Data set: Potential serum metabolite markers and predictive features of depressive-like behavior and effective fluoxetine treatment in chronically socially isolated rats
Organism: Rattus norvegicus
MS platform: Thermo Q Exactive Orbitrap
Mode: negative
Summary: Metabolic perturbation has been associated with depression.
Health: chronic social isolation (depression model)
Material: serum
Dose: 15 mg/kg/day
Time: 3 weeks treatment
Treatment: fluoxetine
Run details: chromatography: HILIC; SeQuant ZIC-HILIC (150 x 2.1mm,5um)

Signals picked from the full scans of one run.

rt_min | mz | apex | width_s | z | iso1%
5.12 | 80.975 | 1.1e4 | 46 | - | -
5.12 | 343.140 | 1.0e4 | 37 | - | -
5.12 | 174.078 | 9.2e3 | 23 | - | -
5.17 | 335.110 | 1.8e5 | 17 | 1 | 18
5.17 | 458.088 | 9.5e4 | 17 | - | -
5.17 | 351.104 | 8.0e4 | 17 | - | -
5.17 | 421.110 | 6.2e4 | 13 | - | -
5.17 | 378.159 | 5.0e4 | 33 | 1 | 24
5.17 | 365.120 | 4.8e4 | 13 | - | -
5.17 | 145.052 | 3.8e4 | 83 | - | -
5.17 | 297.062 | 3.2e4 | 43 | - | -
5.17 | 255.088 | 2.3e4 | 37 | - | -
5.17 | 306.102 | 1.8e4 | 40 | - | -
5.17 | 279.089 | 1.7e4 | 30 | - | -
5.17 | 421.147 | 1.7e4 | 13 | - | -
5.17 | 330.092 | 1.6e4 | 20 | - | -
5.17 | 304.086 | 1.4e4 | 33 | - | -
5.17 | 232.984 | 1.2e4 | 33 | - | -
5.17 | 353.200 | 1.2e4 | 50 | - | -
5.17 | 277.074 | 1.1e4 | 30 | - | -
5.17 | 167.036 | 1.0e4 | 23 | - | -
5.17 | 255.072 | 1.0e4 | 20 | - | -
5.17 | 241.977 | 9.7e3 | 33 | - | -
5.17 | 134.055 | 9.2e3 | 33 | - | -
5.17 | 186.915 | 9.0e3 | 23 | - | -
5.17 | 118.024 | 7.9e3 | 27 | - | -
5.23 | 167.057 | 4.7e5 | 17 | 1 | 7
5.23 | 116.908 | 1.7e5 | 56 | - | -
5.23 | 219.069 | 1.7e5 | 17 | - | -
5.23 | 163.062 | 1.6e5 | 40 | 1 | 5
5.23 | 250.068 | 1.4e5 | 20 | - | -
5.23 | 305.034 | 1.2e5 | 20 | 1 | 14
5.23 | 251.095 | 1.2e5 | 13 | - | -
5.23 | 132.031 | 1.2e5 | 20 | - | -
5.23 | 145.063 | 8.1e4 | 20 | - | -
5.23 | 235.063 | 8.1e4 | 17 | - | -
5.23 | 431.098 | 8.0e4 | 13 | - | -
5.23 | 433.158 | 6.9e4 | 13 | - | -
5.23 | 125.073 | 6.7e4 | 20 | - | -
5.23 | 308.110 | 5.9e4 | 20 | - | -
5.23 | 272.050 | 5.8e4 | 17 | - | -
5.23 | 131.036 | 5.7e4 | 40 | - | -
5.23 | 265.083 | 5.7e4 | 17 | - | -
5.23 | 218.072 | 5.1e4 | 17 | - | -
5.23 | 177.030 | 5.1e4 | 47 | - | -
5.23 | 339.054 | 4.6e4 | 23 | - | -
5.23 | 380.175 | 4.5e4 | 66 | 1 | 20
5.23 | 223.050 | 4.4e4 | 20 | - | -
5.23 | 127.053 | 4.3e4 | 20 | - | -
5.23 | 205.072 | 4.1e4 | 30 | - | -
5.23 | 186.042 | 3.5e4 | 37 | - | -
5.23 | 249.079 | 3.2e4 | 13 | - | -
5.23 | 204.052 | 3.1e4 | 20 | - | -
5.23 | 236.060 | 2.9e4 | 17 | - | -
5.23 | 197.007 | 2.9e4 | 37 | - | -
5.23 | 458.124 | 2.9e4 | 17 | - | -
5.23 | 156.031 | 2.7e4 | 27 | - | -
5.23 | 305.069 | 2.7e4 | 13 | - | -
5.23 | 309.174 | 2.4e4 | 50 | - | -
5.23 | 143.084 | 2.3e4 | 17 | - | -
5.23 | 234.067 | 1.9e4 | 13 | - | -
5.23 | 400.082 | 1.9e4 | 17 | - | -
5.23 | 135.031 | 1.7e4 | 66 | - | -
5.23 | 195.034 | 1.7e4 | 30 | - | -
5.23 | 325.096 | 1.6e4 | 17 | - | -
5.23 | 188.070 | 1.6e4 | 17 | - | -
5.23 | 98.908 | 1.6e4 | 27 | - | -
5.23 | 232.083 | 1.5e4 | 13 | - | -
5.23 | 155.047 | 1.5e4 | 20 | - | -
5.23 | 173.046 | 1.5e4 | 40 | - | -
5.23 | 154.997 | 1.3e4 | 27 | - | -
5.23 | 303.073 | 1.3e4 | 20 | - | -
5.23 | 383.080 | 1.2e4 | 17 | - | -
5.23 | 109.042 | 1.1e4 | 50 | - | -
5.23 | 129.040 | 1.1e4 | 33 | - | -
5.23 | 376.144 | 9.0e3 | 33 | - | -
5.23 | 217.985 | 8.6e3 | 17 | - | -
5.28 | 91.004 | 3.2e5 | 30 | - | -
5.28 | 129.057 | 2.0e5 | 30 | - | -
5.28 | 89.022 | 1.9e5 | 37 | - | -
5.28 | 116.930 | 1.4e5 | 33 | - | -
5.28 | 66.010 | 1.0e5 | 20 | - | -
5.28 | 211.083 | 9.3e4 | 17 | - | -
5.28 | 411.108 | 8.3e4 | 17 | - | -
5.28 | 323.059 | 7.1e4 | 23 | 1 | 19
5.28 | 120.040 | 7.1e4 | 96 | - | -
5.28 | 92.929 | 4.2e4 | 37 | - | -
5.28 | 269.990 | 3.3e4 | 20 | - | -
5.28 | 94.926 | 2.7e4 | 37 | - | -
5.28 | 175.020 | 2.6e4 | 13 | - | -
5.28 | 175.018 | 2.5e4 | 37 | - | -
5.28 | 225.046 | 2.5e4 | 13 | - | -
5.28 | 413.105 | 2.4e4 | 17 | - | -
5.28 | 420.004 | 1.9e4 | 13 | - | -
5.28 | 143.072 | 1.6e4 | 102 | - | -
5.28 | 105.024 | 1.5e4 | 23 | - | -
5.28 | 230.067 | 1.5e4 | 23 | - | -
5.28 | 247.028 | 1.3e4 | 17 | - | -
5.28 | 129.977 | 1.2e4 | 37 | - | -
5.28 | 173.083 | 1.2e4 | 56 | - | -
5.28 | 191.057 | 1.1e4 | 40 | - | -
5.28 | 120.998 | 1.1e4 | 36 | - | -
5.28 | 423.129 | 8.9e3 | 13 | - | -
5.34 | 119.948 | 5.5e4 | 37 | - | -
5.34 | 201.054 | 5.4e4 | 10 | - | -
5.34 | 438.127 | 4.6e4 | 17 | - | -
5.34 | 164.837 | 4.0e4 | 33 | - | -
5.34 | 234.008 | 3.8e4 | 17 | - | -
5.34 | 421.136 | 3.6e4 | 20 | - | -
5.34 | 263.077 | 3.3e4 | 46 | - | -
5.34 | 138.032 | 3.0e4 | 50 | - | -
5.34 | 165.078 | 2.5e4 | 10 | - | -
5.34 | 169.835 | 2.2e4 | 23 | - | -
5.34 | 121.945 | 1.9e4 | 40 | - | -
5.34 | 257.819 | 1.3e4 | 46 | - | -
5.34 | 69.035 | 1.3e4 | 30 | - | -
5.34 | 124.973 | 1.2e4 | 27 | - | -
5.39 | 429.082 | 1.6e5 | 17 | 1 | 14
5.39 | 337.039 | 1.0e5 | 23 | 1 | 16
5.39 | 456.072 | 9.9e4 | 17 | - | -
5.39 | 194.961 | 4.0e4 | 26 | - | -
5.39 | 539.286 | 2.4e4 | 17 | - | -
5.39 | 263.058 | 1.7e4 | 50 | - | -
5.39 | 170.834 | 1.6e4 | 30 | - | -
5.39 | 196.055 | 1.4e4 | 40 | - | -
5.39 | 218.997 | 1.3e4 | 20 | - | -
5.39 | 171.833 | 1.3e4 | 13 | - | -
5.39 | 244.968 | 1.2e4 | 17 | - | -
5.39 | 99.046 | 9.7e3 | 53 | - | -
5.39 | 114.935 | 8.8e3 | 37 | - | -
5.45 | 277.002 | 5.4e5 | 23 | 1 | 9
5.45 | 91.004 | 3.4e5 | 10 | - | -
5.45 | 86.000 | 2.7e5 | 23 | - | -
5.45 | 521.072 | 9.0e4 | 17 | - | -
5.45 | 197.046 | 6.9e4 | 26 | - | -
5.45 | 431.142 | 5.0e4 | 13 | - | -
5.45 | 367.045 | 3.7e4 | 23 | - | -
5.45 | 89.016 | 3.5e4 | 60 | - | -
5.45 | 206.050 | 3.5e4 | 33 | - | -
5.45 | 307.969 | 3.2e4 | 20 | - | -
5.45 | 581.108 | 2.9e4 | 17 | - | -
5.45 | 391.099 | 2.8e4 | 17 | - | -
5.45 | 294.065 | 2.5e4 | 20 | - | -
5.45 | 189.859 | 2.4e4 | 30 | - | -
5.45 | 401.084 | 2.3e4 | 13 | - | -
5.45 | 167.838 | 2.3e4 | 27 | - | -
5.45 | 480.126 | 1.9e4 | 17 | - | -
5.45 | 182.023 | 1.7e4 | 20 | - | -
5.45 | 138.972 | 1.6e4 | 26 | - | -
5.45 | 361.088 | 1.5e4 | 17 | - | -
5.45 | 68.014 | 1.2e4 | 70 | - | -
5.45 | 168.837 | 1.0e4 | 23 | - | -
5.51 | 230.115 | 4.1e5 | 17 | 1 | 11
5.51 | 419.094 | 3.5e5 | 20 | 1 | 15
5.51 | 472.066 | 3.5e5 | 17 | 1 | 19
5.51 | 111.021 | 3.1e5 | 17 | - | -
5.51 | 110.026 | 2.7e5 | 17 | - | -
5.51 | 363.105 | 2.1e5 | 17 | 1 | 21
5.51 | 331.078 | 2.0e5 | 17 | - | -
5.51 | 487.132 | 1.8e5 | 13 | - | -
5.51 | 200.057 | 1.7e5 | 17 | - | -
5.51 | 160.843 | 1.3e5 | 30 | - | -
5.51 | 152.036 | 1.2e5 | 17 | - | -
5.51 | 140.037 | 1.2e5 | 17 | - | -
5.51 | 523.108 | 1.0e5 | 13 | - | -
5.51 | 404.967 | 8.6e4 | 20 | - | -
5.51 | 148.042 | 8.4e4 | 23 | - | -
5.51 | 406.963 | 7.2e4 | 23 | - | -
5.51 | 122.026 | 7.1e4 | 23 | - | -
5.51 | 244.060 | 5.7e4 | 17 | - | -
5.51 | 474.184 | 5.4e4 | 17 | - | -
5.51 | 280.950 | 4.8e4 | 20 | - | -
5.51 | 371.005 | 4.8e4 | 17 | - | -
5.51 | 311.050 | 4.4e4 | 17 | - | -
5.51 | 468.973 | 4.2e4 | 13 | - | -
5.51 | 293.110 | 3.8e4 | 23 | - | -
5.51 | 357.055 | 3.5e4 | 17 | - | -
5.51 | 365.066 | 2.9e4 | 13 | - | -
5.51 | 187.110 | 2.8e4 | 17 | - | -
5.51 | 291.098 | 2.6e4 | 13 | - | -
5.51 | 124.042 | 2.6e4 | 20 | - | -
5.51 | 341.080 | 2.4e4 | 17 | - | -
5.51 | 153.032 | 2.3e4 | 23 | - | -
5.51 | 408.960 | 2.3e4 | 17 | - | -
5.51 | 69.761 | 2.2e4 | 13 | - | -
5.51 | 373.002 | 2.2e4 | 13 | - | -
5.51 | 123.010 | 2.1e4 | 23 | - | -
5.51 | 165.907 | 1.8e4 | 46 | - | -
5.51 | 141.869 | 1.8e4 | 33 | - | -
5.51 | 135.031 | 1.8e4 | 30 | - | -
5.51 | 143.866 | 1.7e4 | 40 | - | -
5.51 | 418.111 | 1.7e4 | 13 | - | -
5.51 | 555.239 | 1.5e4 | 13 | - | -
5.51 | 459.120 | 1.5e4 | 13 | - | -
5.51 | 569.254 | 1.1e4 | 17 | - | -
5.51 | 82.946 | 9.8e3 | 100 | - | -
5.56 | 66.010 | 1.4e5 | 17 | - | -
5.56 | 162.840 | 1.0e5 | 40 | - | -
5.56 | 173.010 | 9.2e4 | 13 | - | -
5.56 | 243.049 | 5.7e4 | 17 | - | -
